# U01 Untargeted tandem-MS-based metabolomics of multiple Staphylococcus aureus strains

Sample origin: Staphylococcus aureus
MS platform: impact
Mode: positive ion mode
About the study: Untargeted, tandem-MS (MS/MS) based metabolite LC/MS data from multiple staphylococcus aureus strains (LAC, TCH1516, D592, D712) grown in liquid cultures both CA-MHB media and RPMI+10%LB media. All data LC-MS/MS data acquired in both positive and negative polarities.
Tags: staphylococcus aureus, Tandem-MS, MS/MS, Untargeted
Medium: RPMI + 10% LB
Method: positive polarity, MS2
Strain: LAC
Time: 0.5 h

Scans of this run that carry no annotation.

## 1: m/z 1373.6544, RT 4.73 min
212.104/16 229.156/23 440.249/57 441.251/18 534.214/13 821.347/12 916.395/12 934.413/59 935.415/37 1373.657/100

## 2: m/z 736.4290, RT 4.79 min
200.135/9 212.099/7 213.122/100 214.124/16 217.128/11 228.134/7 229.154/13 245.130/10 360.188/6 638.344/8

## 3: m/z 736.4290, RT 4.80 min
116.068/10 200.140/11 213.121/100 214.127/8 217.131/13 226.124/11 228.139/10 229.157/8 245.125/19 360.191/13

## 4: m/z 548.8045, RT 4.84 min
136.075/58 155.081/47 183.146/61 211.145/34 229.152/89 230.113/100 231.100/46 245.125/35 337.222/82 365.218/42

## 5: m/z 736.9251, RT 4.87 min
169.135/11 197.127/11 213.122/100 214.123/13 228.135/12 229.153/13 245.126/11 326.205/12 392.241/11 638.349/15

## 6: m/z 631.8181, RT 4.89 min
155.078/24 183.148/36 213.088/28 213.121/22 230.112/100 245.123/26 277.153/20 337.223/50 365.212/33 399.201/17

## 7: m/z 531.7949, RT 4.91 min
127.086/12 183.109/18 183.152/17 184.110/12 215.138/100 294.184/12 308.193/18 391.233/12 409.255/12 493.281/12

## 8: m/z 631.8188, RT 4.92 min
155.081/34 183.149/42 213.089/22 213.124/40 230.114/100 231.119/17 277.155/15 337.219/33 365.222/29 397.208/16

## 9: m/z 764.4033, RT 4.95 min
217.134/10 229.155/8 230.110/8 244.126/100 245.129/13 263.137/9 337.223/9 360.192/10 365.206/9 656.322/15

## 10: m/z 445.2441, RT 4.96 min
127.085/16 136.075/100 155.080/39 217.134/48 229.154/88 235.144/29 245.128/34 286.174/24 383.228/17 399.201/15

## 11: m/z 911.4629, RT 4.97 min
229.152/2 245.131/1 326.205/1 649.322/1 798.383/6 799.382/3 814.403/1 867.398/1 909.444/2 911.468/100

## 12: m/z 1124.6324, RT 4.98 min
455.265/10 472.239/11 583.323/36 584.328/12 781.460/57 782.463/24 926.499/100 927.502/49 928.505/14 1124.631/94

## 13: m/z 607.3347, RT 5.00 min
185.162/28 213.087/15 213.161/26 217.134/20 229.154/14 230.112/100 231.109/14 245.124/15 337.220/23 365.221/16

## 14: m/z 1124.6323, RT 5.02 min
455.265/13 472.241/11 583.323/39 584.325/16 781.460/55 782.461/23 926.495/100 927.498/56 928.498/14 1124.631/96

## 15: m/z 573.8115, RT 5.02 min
171.149/73 199.144/46 245.126/39 342.181/61 344.181/42 426.216/36 427.267/33 455.266/39 474.746/100 475.244/57

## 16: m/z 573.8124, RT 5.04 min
171.148/54 199.105/57 199.143/37 217.132/35 227.101/42 245.125/51 342.181/48 455.262/55 474.745/100 475.247/66

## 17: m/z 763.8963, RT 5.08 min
136.075/16 147.079/20 183.147/11 229.154/11 230.112/16 244.129/100 245.127/19 326.207/12 337.218/27 337.250/10

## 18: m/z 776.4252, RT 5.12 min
230.114/26 245.113/100 246.116/12 296.196/11 342.181/11 455.263/13 583.323/30 584.332/15 725.422/19 726.422/11

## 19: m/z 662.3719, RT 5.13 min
245.112/100 246.114/15 298.173/15 342.184/13 397.244/31 455.269/15 496.310/23 497.311/8 583.326/20 584.331/10

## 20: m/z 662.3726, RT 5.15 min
245.113/100 246.118/10 298.175/14 342.186/10 397.248/23 455.264/11 496.313/19 583.320/26 584.326/13 593.364/11

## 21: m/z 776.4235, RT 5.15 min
197.127/15 209.096/13 230.116/18 245.115/100 296.193/23 395.273/13 583.322/40 584.326/12 626.343/12 725.422/25

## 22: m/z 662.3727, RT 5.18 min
209.094/14 244.132/19 245.112/100 246.124/17 298.173/30 342.184/22 397.242/37 455.273/21 496.309/28 583.320/32

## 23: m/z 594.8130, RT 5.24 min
116.073/19 120.080/23 245.115/100 246.118/23 342.183/52 343.181/15 427.270/15 455.265/29 583.322/26 584.324/19

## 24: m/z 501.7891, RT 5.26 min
86.093/16 136.073/32 155.081/53 185.164/52 213.159/32 217.134/43 229.153/100 245.128/26 286.175/52 383.228/29

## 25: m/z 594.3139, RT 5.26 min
120.079/23 195.111/18 242.144/12 245.111/100 246.116/11 342.181/37 427.269/12 455.264/40 456.268/14 583.319/27

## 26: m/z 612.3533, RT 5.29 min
171.148/63 199.105/42 199.144/100 227.102/63 229.118/36 245.119/48 342.180/52 344.181/76 455.266/49 583.323/73

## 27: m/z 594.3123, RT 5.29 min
120.081/17 209.091/13 245.114/100 246.116/20 342.184/34 427.272/14 455.261/26 472.278/12 555.341/13 583.325/37

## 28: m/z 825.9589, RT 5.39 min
199.108/28 227.099/29 229.115/26 230.111/49 296.195/38 331.156/19 344.180/100 455.264/29 583.324/44 725.423/35

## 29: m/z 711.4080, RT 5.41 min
199.110/48 227.103/58 228.103/18 229.115/19 344.185/100 397.245/42 427.273/24 455.264/18 496.311/26 583.325/29

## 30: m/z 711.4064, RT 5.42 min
197.128/19 199.107/49 227.103/50 298.174/24 342.178/19 344.182/100 397.242/23 455.262/21 496.314/24 583.325/34

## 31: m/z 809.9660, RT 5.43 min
200.140/14 245.120/13 263.136/54 331.157/9 360.138/11 360.189/100 361.201/19 638.358/10 640.356/9 718.324/10

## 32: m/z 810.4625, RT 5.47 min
229.147/14 244.132/21 245.136/14 263.136/19 360.190/100 361.196/27 620.344/12 638.365/14 791.384/9 795.849/11

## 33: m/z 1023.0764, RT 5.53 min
167.119/7 197.129/9 263.136/21 316.181/7 327.218/8 360.190/100 361.193/13 522.264/9 625.367/8 921.964/7

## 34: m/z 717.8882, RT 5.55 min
169.133/45 245.112/100 310.138/20 381.212/33 409.207/68 410.213/23 455.262/23 480.282/22 508.273/42 583.325/40

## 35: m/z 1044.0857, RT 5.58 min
228.135/9 245.112/100 373.171/13 455.263/9 583.321/32 584.332/14 827.431/50 828.437/15 1032.621/10 1033.604/10

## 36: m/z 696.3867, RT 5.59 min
200.137/59 228.134/18 245.113/100 342.183/12 427.272/11 455.268/15 472.293/11 583.321/39 584.327/11 638.361/17

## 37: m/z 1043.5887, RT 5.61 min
245.113/100 246.117/17 342.178/11 355.159/10 583.327/39 584.324/12 827.433/46 828.432/21 865.483/9 1032.617/10

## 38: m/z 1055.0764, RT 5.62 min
245.113/100 246.116/18 583.327/22 584.334/21 827.443/42 828.440/27 941.004/41 941.506/45 942.008/20 1055.083/32

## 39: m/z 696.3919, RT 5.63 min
200.139/55 228.133/16 245.114/100 246.117/20 342.179/31 427.270/20 455.262/32 472.291/23 583.311/27 584.330/16

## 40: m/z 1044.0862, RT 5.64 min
245.113/100 246.116/15 342.181/9 355.161/11 583.326/34 584.327/13 638.346/16 827.436/45 828.438/22 829.436/14

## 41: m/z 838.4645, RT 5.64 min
245.113/100 246.116/19 342.179/20 453.240/15 454.241/16 455.267/17 583.323/48 653.349/17 821.410/15 828.429/20

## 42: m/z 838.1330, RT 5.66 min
245.111/100 246.111/14 340.162/12 342.182/22 453.243/14 455.264/15 583.320/39 584.325/12 653.359/19 821.419/13

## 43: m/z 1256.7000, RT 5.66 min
245.113/100 455.257/15 540.275/19 583.319/66 584.326/29 653.359/50 827.428/72 828.436/52 829.435/17 1032.603/15

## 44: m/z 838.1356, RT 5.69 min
226.119/9 245.113/100 340.165/19 342.181/13 453.242/11 455.272/9 583.322/28 584.331/14 638.352/10 653.359/16

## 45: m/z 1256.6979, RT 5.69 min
245.112/79 246.113/17 555.329/26 583.318/73 584.320/19 653.353/44 827.429/100 828.431/78 829.451/17 1032.602/19

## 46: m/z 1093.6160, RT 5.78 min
227.102/21 342.186/13 344.183/100 345.186/25 583.324/22 584.328/13 926.492/46 927.501/22 928.504/13 1032.599/11

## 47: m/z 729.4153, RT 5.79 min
199.104/38 200.137/95 227.099/65 228.132/27 308.193/30 342.176/50 344.182/100 455.257/41 583.318/75 638.345/28

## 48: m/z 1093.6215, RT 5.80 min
227.100/18 344.181/100 345.188/13 455.267/9 583.325/18 638.345/12 865.469/8 926.501/39 927.504/23 1032.612/7

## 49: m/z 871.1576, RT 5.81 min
199.106/21 226.117/18 227.101/22 340.163/22 342.183/19 344.181/100 455.271/19 583.323/62 653.365/29 654.358/18

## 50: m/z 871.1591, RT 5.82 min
199.107/29 226.118/20 227.102/45 342.183/22 344.179/100 345.181/20 453.244/36 583.322/80 638.339/19 653.357/35

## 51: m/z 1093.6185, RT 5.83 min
199.109/9 227.102/13 344.179/100 345.184/18 472.237/8 583.322/33 865.475/9 926.493/39 927.500/26 1032.613/11

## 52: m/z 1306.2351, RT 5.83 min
227.101/15 344.181/100 345.185/23 455.270/19 583.326/37 584.331/16 635.347/14 653.365/27 926.498/94 927.497/46

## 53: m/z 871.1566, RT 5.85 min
199.107/21 227.102/47 340.159/19 342.184/18 344.181/100 453.243/24 455.260/24 583.326/48 584.325/19 653.363/27

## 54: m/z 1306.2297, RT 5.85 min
227.106/14 342.184/13 344.179/100 540.289/14 583.318/39 653.364/23 654.362/16 926.497/57 927.506/30 928.509/13

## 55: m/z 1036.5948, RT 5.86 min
227.101/27 229.114/19 230.120/13 344.180/100 345.176/19 455.225/13 472.298/16 583.327/21 926.500/25 927.519/14

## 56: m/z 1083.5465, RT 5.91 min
337.220/9 365.216/9 475.236/9 583.345/7 609.340/17 719.341/15 720.356/8 1055.537/10 1065.541/13 1083.561/100

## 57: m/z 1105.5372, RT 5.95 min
344.179/14 377.151/7 609.330/6 947.683/7 1010.458/8 1033.613/6 1080.792/6 1084.560/9 1085.549/7 1105.526/100

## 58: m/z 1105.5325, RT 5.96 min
296.200/3 344.173/4 768.336/4 807.336/4 878.851/3 903.676/3 911.743/3 1085.559/7 1102.993/4 1105.538/100

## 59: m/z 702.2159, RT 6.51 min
223.062/53 225.042/25 281.048/25 285.010/33 299.061/35 341.016/25 355.070/100 356.069/35 359.028/42 371.101/26

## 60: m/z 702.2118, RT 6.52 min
223.063/37 225.041/25 285.009/42 299.061/47 341.018/17 355.069/100 356.071/31 359.026/43 371.101/23 429.088/26

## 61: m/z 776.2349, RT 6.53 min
223.062/25 225.041/18 281.052/26 299.061/62 341.019/18 355.070/100 356.067/43 359.027/43 371.105/23 429.090/43

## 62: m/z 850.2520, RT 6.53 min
223.064/29 285.011/20 299.063/33 355.071/100 356.071/36 357.070/18 359.029/27 371.098/38 429.084/26 445.112/20

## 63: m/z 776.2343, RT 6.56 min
223.063/27 285.009/19 299.061/38 355.069/100 356.068/30 357.068/18 359.026/29 360.028/18 371.101/38 429.085/19

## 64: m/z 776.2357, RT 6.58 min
223.061/40 225.044/19 299.058/44 341.021/23 355.067/100 356.067/31 357.065/24 359.027/39 371.097/23 429.082/26

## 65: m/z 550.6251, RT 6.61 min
86.099/5 193.014/10 223.063/12 225.039/9 266.997/10 285.007/6 299.070/5 305.143/6 355.065/14 550.628/100

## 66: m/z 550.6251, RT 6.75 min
182.150/4 193.016/7 231.174/3 282.281/10 295.272/5 298.349/4 305.136/4 363.296/3 547.477/4 550.627/100

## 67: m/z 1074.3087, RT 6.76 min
299.059/29 341.018/30 355.070/100 356.071/43 357.067/30 359.030/24 371.101/72 372.103/25 429.089/64 445.119/45

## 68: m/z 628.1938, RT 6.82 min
223.064/61 225.045/27 266.999/24 281.051/17 285.012/38 299.058/43 300.065/15 355.069/100 356.070/34 359.029/28

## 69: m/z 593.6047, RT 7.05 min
184.889/11 193.045/7 216.925/6 309.332/15 310.251/6 310.310/100 311.315/38 311.348/9 327.308/7 327.338/28

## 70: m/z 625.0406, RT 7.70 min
393.971/3 455.987/2 475.994/3 477.990/4 540.008/13 541.009/4 558.018/5 622.031/100 623.034/36

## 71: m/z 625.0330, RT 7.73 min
393.969/4 413.977/2 455.991/2 475.997/3 477.988/5 540.007/13 541.010/3 558.021/4 622.027/100 623.031/34

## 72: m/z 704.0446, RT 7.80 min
176.066/9 404.008/5 438.846/7 462.908/7 504.799/5 521.858/6 529.999/7 627.996/5 644.008/100

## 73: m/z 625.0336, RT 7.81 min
331.951/2 393.971/3 455.986/2 475.996/3 477.988/4 540.004/13 541.011/3 558.018/4 622.029/100 623.030/34

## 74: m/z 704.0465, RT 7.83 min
308.022/6 405.010/6 419.164/6 510.801/7 565.031/6 582.017/7 602.020/12 632.941/6 644.016/100 645.015/24

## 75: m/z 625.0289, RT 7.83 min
393.971/4 415.975/3 455.990/4 475.995/3 477.991/6 540.007/14 541.012/3 558.017/5 622.030/100 623.032/38

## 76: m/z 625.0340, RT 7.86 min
393.967/3 413.977/2 455.985/3 475.995/3 477.990/5 540.006/12 541.012/3 558.018/5 622.029/100 623.032/35

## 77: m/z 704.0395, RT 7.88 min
256.042/4 339.991/4 355.976/4 390.966/5 412.916/4 574.784/4 602.009/11 644.008/100 645.010/15 685.973/7

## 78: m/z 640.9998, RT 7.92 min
167.025/38 253.008/59 277.012/45 285.988/40 335.987/37 434.227/39 458.934/39 483.947/37 602.032/100

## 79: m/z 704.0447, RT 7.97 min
86.097/6 368.908/5 408.818/7 453.937/5 468.792/5 484.809/6 602.010/8 644.005/100 645.023/21

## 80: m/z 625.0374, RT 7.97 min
393.970/3 413.976/2 455.987/3 475.994/3 477.988/6 540.006/12 541.009/3 558.016/4 622.030/100 623.032/34

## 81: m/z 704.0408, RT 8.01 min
332.873/5 363.884/6 416.721/8 481.157/8 602.033/5 643.923/6 644.015/100 644.758/6 645.020/36 652.783/5

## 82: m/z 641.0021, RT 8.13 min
195.058/30 433.104/31 517.995/38 533.139/33 601.998/77 602.035/100 603.035/63 637.866/52

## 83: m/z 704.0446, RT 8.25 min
80.948/5 86.099/9 431.907/5 439.058/6 464.862/6 602.023/19 644.014/100 645.000/8 645.029/10

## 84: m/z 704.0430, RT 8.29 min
300.948/5 341.012/5 352.932/5 400.936/5 474.007/5 505.035/6 602.032/12 644.011/100 645.006/13 646.009/7

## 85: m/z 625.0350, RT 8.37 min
331.955/3 393.970/4 455.988/3 475.995/3 477.991/6 540.007/12 541.012/3 558.018/4 622.029/100 623.032/34

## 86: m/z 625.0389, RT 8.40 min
331.952/2 393.971/3 455.989/3 475.996/3 477.992/6 540.007/14 541.011/4 558.017/5 622.030/100 623.031/35

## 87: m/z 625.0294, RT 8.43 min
393.970/3 475.995/4 477.989/6 540.006/12 541.009/3 558.014/4 622.028/100 623.032/32

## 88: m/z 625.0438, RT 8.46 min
393.972/3 415.972/2 455.990/3 475.997/3 477.988/5 540.005/12 541.010/4 558.017/5 622.028/100 623.030/35

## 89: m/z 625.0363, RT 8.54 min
393.969/3 413.976/2 455.985/3 475.995/3 477.990/5 540.006/13 541.007/3 558.015/4 622.027/100 623.030/35

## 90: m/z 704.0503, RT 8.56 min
269.939/7 395.968/6 404.972/7 459.186/6 511.898/6 528.774/9 548.869/6 602.026/9 644.007/100 645.013/20

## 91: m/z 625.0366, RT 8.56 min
393.969/3 455.986/3 475.992/3 477.990/4 540.005/13 541.008/3 558.016/4 622.028/100 623.030/35

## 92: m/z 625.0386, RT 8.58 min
393.969/3 415.968/2 455.988/2 475.990/4 477.988/4 540.003/13 541.007/3 558.013/4 622.028/100 623.031/34

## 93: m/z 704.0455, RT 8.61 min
419.767/6 426.817/6 432.849/9 477.381/6 602.023/15 644.007/100 645.020/18 646.000/6 657.979/7 685.874/6

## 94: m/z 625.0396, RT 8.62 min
331.954/2 393.971/3 455.988/3 475.996/3 477.992/4 540.007/13 541.008/4 558.021/4 622.030/100 623.033/35

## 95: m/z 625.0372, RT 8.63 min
393.971/3 413.975/2 415.972/3 475.993/4 477.990/5 540.008/14 541.012/4 558.017/5 622.030/100 623.033/33

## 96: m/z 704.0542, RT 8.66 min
84.961/6 443.829/4 487.855/5 531.819/5 602.027/13 602.197/5 607.037/6 644.010/100 645.018/14 646.007/5

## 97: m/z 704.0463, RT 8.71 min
102.978/7 140.069/5 181.147/5 398.901/5 555.963/5 582.025/6 602.030/9 644.011/100 645.001/16 645.067/6

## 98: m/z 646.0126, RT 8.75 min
135.013/5 298.110/5 332.925/5 394.846/7 448.855/5 449.895/5 458.018/5 544.220/12 644.009/100

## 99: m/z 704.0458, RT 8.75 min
413.475/5 438.858/5 500.888/7 500.948/8 602.025/11 644.011/100 645.021/16

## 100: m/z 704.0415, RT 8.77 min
306.889/5 431.502/6 486.869/5 534.052/6 602.011/6 605.188/5 643.926/7 644.013/100 645.018/21 686.077/7

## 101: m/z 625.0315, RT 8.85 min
393.969/3 415.971/2 455.985/3 475.993/2 477.987/5 540.005/12 541.008/3 558.015/4 622.026/100 623.030/33

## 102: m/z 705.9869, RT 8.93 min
456.003/6 602.028/12 622.014/6 644.012/100 644.981/13 645.030/19 646.013/6 658.211/6 659.968/6 705.991/23
